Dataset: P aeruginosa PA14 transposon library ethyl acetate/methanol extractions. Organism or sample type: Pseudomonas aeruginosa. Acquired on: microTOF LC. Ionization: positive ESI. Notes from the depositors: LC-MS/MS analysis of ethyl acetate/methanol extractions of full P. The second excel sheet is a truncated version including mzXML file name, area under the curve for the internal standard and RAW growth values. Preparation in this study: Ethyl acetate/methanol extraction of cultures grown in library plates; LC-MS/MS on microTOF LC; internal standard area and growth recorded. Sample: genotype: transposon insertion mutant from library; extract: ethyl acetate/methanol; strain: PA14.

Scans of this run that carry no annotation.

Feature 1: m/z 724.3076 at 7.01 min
mz:685.4363 int:100 | mz:686.4408 int:32 | mz:683.2332 int:18 | mz:684.2371 int:8 | mz:685.2325 int:8 | mz:667.1933 int:7 | mz:686.2346 int:4 | mz:687.4412 int:3 | mz:495.2736 int:3 | mz:549.2246 int:3

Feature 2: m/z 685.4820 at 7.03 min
mz:643.2836 int:100 | mz:233.1944 int:55 | mz:440.2090 int:48 | mz:288.1945 int:47 | mz:553.3454 int:47 | mz:376.3353 int:41 | mz:608.3931 int:37 | mz:607.4131 int:36 | mz:645.2809 int:34 | mz:314.2033 int:29

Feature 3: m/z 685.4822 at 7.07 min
mz:253.3033 int:100 | mz:465.2439 int:84 | mz:123.1189 int:82 | mz:177.1215 int:82 | mz:197.0721 int:82 | mz:683.4883 int:71 | mz:265.8616 int:66 | mz:295.1353 int:66 | mz:495.2883 int:66 | mz:681.4697 int:66

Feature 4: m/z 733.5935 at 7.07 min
mz:393.3065 int:100 | mz:287.1810 int:69 | mz:666.4370 int:63 | mz:229.1628 int:61 | mz:664.4309 int:59 | mz:591.5260 int:57 | mz:309.1843 int:55 | mz:348.2768 int:55 | mz:592.5541 int:55 | mz:690.5612 int:53

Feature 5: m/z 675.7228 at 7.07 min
mz:338.3446 int:100 | mz:321.3210 int:42 | mz:339.3485 int:23 | mz:303.3087 int:17 | mz:149.1411 int:10 | mz:240.2347 int:8 | mz:268.2698 int:8 | mz:226.2222 int:8 | mz:322.3301 int:8 | mz:163.1563 int:7

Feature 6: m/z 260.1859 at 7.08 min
mz:175.0666 int:100 | mz:188.0767 int:34 | mz:258.1543 int:28 | mz:159.0734 int:25 | mz:186.0638 int:17 | mz:244.1643 int:16 | mz:146.0649 int:15 | mz:176.0796 int:15 | mz:148.0729 int:14 | mz:187.0702 int:14

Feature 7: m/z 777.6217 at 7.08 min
mz:260.1677 int:100 | mz:286.1873 int:50 | mz:113.0772 int:34 | mz:469.1569 int:34 | mz:735.3007 int:34 | mz:109.1002 int:33 | mz:439.3141 int:33 | mz:442.2980 int:32 | mz:261.1742 int:31 | mz:495.2741 int:30

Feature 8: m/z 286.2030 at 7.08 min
mz:175.0663 int:100 | mz:186.0620 int:65 | mz:147.0699 int:26 | mz:188.0795 int:26 | mz:146.0645 int:24 | mz:270.1924 int:23 | mz:200.0722 int:20 | mz:214.0862 int:16 | mz:284.1630 int:13 | mz:117.8439 int:12

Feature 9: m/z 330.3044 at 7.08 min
mz:314.2491 int:100 | mz:91.0602 int:53 | mz:175.0745 int:44 | mz:300.2494 int:42 | mz:315.2525 int:33 | mz:328.1701 int:29 | mz:328.2549 int:28 | mz:257.1823 int:25 | mz:185.1249 int:24

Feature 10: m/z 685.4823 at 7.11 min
mz:201.1271 int:100 | mz:341.3501 int:94 | mz:117.0970 int:91 | mz:286.1788 int:83 | mz:288.1903 int:83 | mz:282.1494 int:80 | mz:384.1636 int:77 | mz:625.4025 int:71 | mz:211.0920 int:69 | mz:379.3438 int:69

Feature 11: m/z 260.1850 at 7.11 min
mz:175.0644 int:100 | mz:176.0679 int:75 | mz:188.0721 int:43 | mz:186.0544 int:38 | mz:172.0753 int:35 | mz:187.0627 int:35 | mz:146.0633 int:27 | mz:147.0696 int:27 | mz:258.1483 int:18 | mz:245.1796 int:17

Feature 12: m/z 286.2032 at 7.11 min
mz:175.0668 int:100 | mz:186.0580 int:36 | mz:188.0693 int:22 | mz:187.0615 int:14 | mz:202.0847 int:12 | mz:147.0709 int:8 | mz:174.0542 int:8 | mz:146.0657 int:7 | mz:162.0578 int:7 | mz:159.0854 int:6

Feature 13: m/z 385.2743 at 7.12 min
mz:273.1234 int:100 | mz:160.9983 int:49 | mz:102.0149 int:20 | mz:274.1239 int:12 | mz:275.1195 int:5 | mz:118.9751 int:4 | mz:162.0007 int:4 | mz:162.9939 int:3 | mz:231.0992 int:2

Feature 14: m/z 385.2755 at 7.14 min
mz:273.1248 int:100 | mz:160.9989 int:60 | mz:102.0155 int:23 | mz:274.1248 int:18 | mz:275.1191 int:9 | mz:118.9781 int:7 | mz:162.9928 int:5 | mz:231.1004 int:3 | mz:162.0006 int:3

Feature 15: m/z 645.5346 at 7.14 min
mz:529.3444 int:100 | mz:375.3074 int:88 | mz:308.2862 int:85 | mz:385.2515 int:79 | mz:643.3354 int:71 | mz:576.3348 int:68 | mz:494.4342 int:62 | mz:440.2197 int:56 | mz:260.1550 int:44

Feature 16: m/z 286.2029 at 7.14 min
mz:186.0644 int:100 | mz:175.0679 int:92 | mz:188.0751 int:74 | mz:159.0709 int:35 | mz:187.0588 int:30 | mz:147.0689 int:24 | mz:184.0757 int:20 | mz:176.0762 int:19 | mz:146.0611 int:19 | mz:173.0802 int:18

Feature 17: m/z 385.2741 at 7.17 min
mz:273.1248 int:100 | mz:160.9986 int:68 | mz:102.0163 int:23 | mz:275.1204 int:16 | mz:118.9794 int:15 | mz:274.1259 int:15 | mz:162.0026 int:5 | mz:104.0147 int:3 | mz:162.9905 int:2

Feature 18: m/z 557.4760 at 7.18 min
mz:554.3856 int:100 | mz:554.8775 int:87 | mz:288.1986 int:85 | mz:204.1050 int:79 | mz:134.1044 int:74 | mz:544.2950 int:74 | mz:261.1844 int:69 | mz:301.1676 int:62 | mz:497.3202 int:59 | mz:272.1875 int:54

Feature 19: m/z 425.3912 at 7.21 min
mz:423.3260 int:100 | mz:407.2807 int:9 | mz:259.7446 int:8 | mz:408.3188 int:6 | mz:278.3103 int:6 | mz:377.2665 int:6 | mz:394.2902 int:6 | mz:423.1543 int:4

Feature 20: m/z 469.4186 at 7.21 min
mz:172.1198 int:100 | mz:368.3593 int:52 | mz:427.3474 int:28 | mz:467.3808 int:24 | mz:129.1173 int:23 | mz:466.3829 int:22 | mz:429.3214 int:20 | mz:204.0957 int:17 | mz:311.3067 int:15 | mz:234.0327 int:14

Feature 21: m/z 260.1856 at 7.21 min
mz:175.0681 int:100 | mz:146.0656 int:30 | mz:188.0765 int:28 | mz:176.0687 int:26 | mz:162.0607 int:18 | mz:120.0463 int:12 | mz:258.1547 int:12 | mz:190.0929 int:11 | mz:160.0772 int:10 | mz:118.0725 int:10

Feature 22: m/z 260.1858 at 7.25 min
mz:175.0673 int:100 | mz:188.0763 int:36 | mz:176.0724 int:15 | mz:258.1621 int:14 | mz:202.0959 int:10 | mz:172.0756 int:10 | mz:160.0681 int:10 | mz:147.0692 int:9 | mz:186.0795 int:8 | mz:146.0327 int:8

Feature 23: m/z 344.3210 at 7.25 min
mz:328.2662 int:100 | mz:329.2709 int:47 | mz:314.2453 int:31 | mz:230.1546 int:15 | mz:244.1731 int:8 | mz:245.1861 int:8 | mz:216.1419 int:7 | mz:231.1596 int:7 | mz:342.2291 int:7 | mz:258.1878 int:6

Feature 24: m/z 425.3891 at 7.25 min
mz:423.3269 int:100 | mz:407.2933 int:18 | mz:422.3134 int:5 | mz:391.2762 int:4 | mz:408.3064 int:4 | mz:335.2192 int:3 | mz:392.2722 int:3 | mz:393.2481 int:3 | mz:406.2625 int:3 | mz:200.1343 int:3

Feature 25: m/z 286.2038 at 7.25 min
mz:175.0652 int:100 | mz:186.0586 int:78 | mz:159.0711 int:52 | mz:200.0766 int:30 | mz:188.0670 int:25 | mz:284.2040 int:24 | mz:147.0688 int:23 | mz:146.0631 int:22 | mz:187.0631 int:20 | mz:156.0852 int:17

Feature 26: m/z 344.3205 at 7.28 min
mz:328.2653 int:100 | mz:329.2730 int:60 | mz:314.2555 int:36 | mz:330.2793 int:30 | mz:230.1475 int:11 | mz:288.2257 int:9 | mz:148.1068 int:8 | mz:231.1537 int:7 | mz:134.0961 int:7 | mz:217.1552 int:7

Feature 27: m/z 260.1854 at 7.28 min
mz:175.0668 int:100 | mz:188.0769 int:56 | mz:146.0643 int:54 | mz:159.0697 int:42 | mz:147.0692 int:33 | mz:176.0723 int:32 | mz:186.0591 int:26 | mz:232.1725 int:24 | mz:172.0840 int:21 | mz:183.0915 int:20

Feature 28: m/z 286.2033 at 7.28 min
mz:175.0660 int:100 | mz:186.0587 int:72 | mz:188.0741 int:57 | mz:201.0823 int:32 | mz:187.0635 int:31 | mz:214.0908 int:22 | mz:284.3280 int:19 | mz:147.0846 int:17 | mz:119.0713 int:15 | mz:159.0757 int:14

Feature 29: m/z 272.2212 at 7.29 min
mz:159.0708 int:100 | mz:184.0741 int:72 | mz:270.1866 int:68 | mz:185.0864 int:60 | mz:172.0774 int:43 | mz:175.0652 int:28 | mz:167.0623 int:21 | mz:160.0719 int:19 | mz:173.0958 int:16 | mz:198.0926 int:16

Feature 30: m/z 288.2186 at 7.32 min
mz:286.1846 int:100 | mz:186.0613 int:39 | mz:188.0762 int:37 | mz:175.0659 int:18 | mz:147.0695 int:12 | mz:146.0754 int:11 | mz:190.0834 int:11 | mz:130.0747 int:11 | mz:192.0747 int:10 | mz:118.0721 int:9

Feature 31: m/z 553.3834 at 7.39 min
mz:497.2888 int:100 | mz:498.2882 int:22 | mz:441.2220 int:21 | mz:499.2980 int:17 | mz:551.3884 int:10 | mz:550.6443 int:9 | mz:442.2130 int:8 | mz:290.1201 int:7 | mz:371.1607 int:6 | mz:261.1748 int:6

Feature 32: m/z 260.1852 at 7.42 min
mz:175.0705 int:100 | mz:147.0697 int:29 | mz:188.0770 int:27 | mz:176.0791 int:21 | mz:146.0680 int:19 | mz:258.1566 int:14 | mz:186.0605 int:11 | mz:159.0800 int:11 | mz:158.0686 int:10 | mz:174.0570 int:9

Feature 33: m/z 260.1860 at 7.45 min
mz:175.0679 int:100 | mz:147.0704 int:43 | mz:132.0750 int:38 | mz:176.0717 int:37 | mz:146.0649 int:36 | mz:160.1017 int:36 | mz:178.1671 int:29 | mz:186.0932 int:26 | mz:188.0831 int:25 | mz:161.0549 int:23

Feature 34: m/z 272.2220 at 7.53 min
mz:184.0771 int:100 | mz:172.0773 int:81 | mz:270.1840 int:75 | mz:185.0862 int:48 | mz:186.0946 int:47 | mz:144.0463 int:38 | mz:168.0848 int:25 | mz:173.0798 int:21 | mz:260.1324 int:19 | mz:159.0747 int:17

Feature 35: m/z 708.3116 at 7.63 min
mz:667.2393 int:100 | mz:669.2304 int:53 | mz:651.2034 int:27 | mz:668.2528 int:27 | mz:299.0333 int:15 | mz:653.1995 int:15 | mz:315.0589 int:14 | mz:333.0579 int:13 | mz:670.2363 int:13 | mz:301.0375 int:9

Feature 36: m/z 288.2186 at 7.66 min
mz:286.1873 int:100 | mz:175.0655 int:45 | mz:186.0549 int:38 | mz:174.0564 int:19 | mz:188.0706 int:15 | mz:172.0753 int:14 | mz:285.1339 int:14 | mz:147.0689 int:14 | mz:158.0661 int:13 | mz:270.1591 int:13

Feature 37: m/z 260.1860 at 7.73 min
mz:175.0636 int:100 | mz:176.0617 int:21 | mz:188.0823 int:21 | mz:159.0768 int:20 | mz:246.1291 int:13 | mz:151.0300 int:12 | mz:147.0768 int:12 | mz:181.0529 int:12 | mz:186.0965 int:10 | mz:258.3168 int:10

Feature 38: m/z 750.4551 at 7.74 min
mz:709.3786 int:100 | mz:710.3788 int:66 | mz:711.3820 int:46 | mz:693.3576 int:19 | mz:712.3888 int:14 | mz:582.2728 int:11 | mz:264.1998 int:10 | mz:447.1752 int:7 | mz:581.3042 int:7 | mz:631.4234 int:7

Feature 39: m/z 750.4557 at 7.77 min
mz:709.3878 int:100 | mz:711.3799 int:57 | mz:710.3818 int:41 | mz:693.3454 int:26 | mz:712.3871 int:21 | mz:333.0655 int:7 | mz:695.3585 int:7 | mz:387.1948 int:6 | mz:567.3439 int:6 | mz:253.0988 int:6

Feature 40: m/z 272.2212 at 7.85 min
mz:159.0689 int:100 | mz:184.0797 int:85 | mz:270.1864 int:76 | mz:185.0815 int:33 | mz:158.0664 int:25 | mz:160.0763 int:24 | mz:145.0509 int:21 | mz:175.0653 int:21 | mz:258.1736 int:18 | mz:186.0880 int:15

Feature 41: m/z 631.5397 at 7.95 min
mz:474.3116 int:100 | mz:530.3758 int:89 | mz:587.4489 int:52 | mz:418.2552 int:46 | mz:586.4376 int:43 | mz:475.3204 int:35 | mz:531.3807 int:35 | mz:362.1940 int:32 | mz:419.2484 int:26 | mz:562.6002 int:18

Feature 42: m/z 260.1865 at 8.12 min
mz:175.0665 int:100 | mz:147.0675 int:81 | mz:162.0566 int:47 | mz:258.1530 int:44 | mz:159.0746 int:31 | mz:176.0703 int:31 | mz:188.0743 int:30 | mz:227.0917 int:25 | mz:186.0763 int:20

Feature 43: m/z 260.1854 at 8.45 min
mz:175.0674 int:100 | mz:188.0680 int:55 | mz:159.0786 int:31 | mz:186.0567 int:23 | mz:147.0695 int:22 | mz:146.0590 int:20 | mz:176.0712 int:18 | mz:186.9159 int:15 | mz:172.0765 int:14 | mz:199.0997 int:14

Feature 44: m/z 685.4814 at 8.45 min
mz:160.0771 int:100 | mz:158.9661 int:91 | mz:297.8245 int:76 | mz:212.1043 int:64 | mz:201.1467 int:60 | mz:552.3276 int:60 | mz:174.9397 int:57 | mz:554.3483 int:55 | mz:557.2787 int:55 | mz:218.9165 int:48

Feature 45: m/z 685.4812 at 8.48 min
mz:226.9578 int:100 | mz:440.2129 int:74 | mz:475.3059 int:74 | mz:384.1528 int:70 | mz:102.0989 int:68 | mz:553.3193 int:66 | mz:216.1330 int:64 | mz:158.9656 int:62 | mz:414.3462 int:62 | mz:385.7411 int:60

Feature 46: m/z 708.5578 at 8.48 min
mz:495.2657 int:100 | mz:607.3929 int:85 | mz:551.3290 int:69 | mz:439.2032 int:54 | mz:663.4551 int:53 | mz:608.3987 int:36 | mz:552.3315 int:35 | mz:496.2733 int:30 | mz:440.2060 int:28 | mz:383.1417 int:23

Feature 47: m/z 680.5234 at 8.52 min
mz:495.2635 int:100 | mz:607.3898 int:98 | mz:551.3282 int:64 | mz:439.2044 int:59 | mz:496.2728 int:32 | mz:608.3962 int:31 | mz:552.3316 int:29 | mz:440.2147 int:24 | mz:663.4655 int:21 | mz:383.1384 int:14

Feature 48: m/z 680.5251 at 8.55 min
mz:495.2666 int:100 | mz:607.3925 int:86 | mz:551.3331 int:71 | mz:439.2106 int:48 | mz:383.1413 int:27 | mz:440.2106 int:23 | mz:496.2665 int:20 | mz:552.3427 int:18 | mz:608.3914 int:14 | mz:663.4477 int:14

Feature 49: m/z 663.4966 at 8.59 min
mz:439.2054 int:100 | mz:495.2688 int:97 | mz:551.3304 int:73 | mz:383.1489 int:44 | mz:496.2748 int:33 | mz:440.2271 int:22 | mz:552.3275 int:22 | mz:384.1377 int:19 | mz:607.3909 int:14 | mz:493.7427 int:12

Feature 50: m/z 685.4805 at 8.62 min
mz:553.3277 int:100 | mz:552.3394 int:89 | mz:496.2731 int:79 | mz:214.9637 int:66 | mz:441.1992 int:59 | mz:317.9771 int:55 | mz:650.7655 int:55 | mz:358.0151 int:43
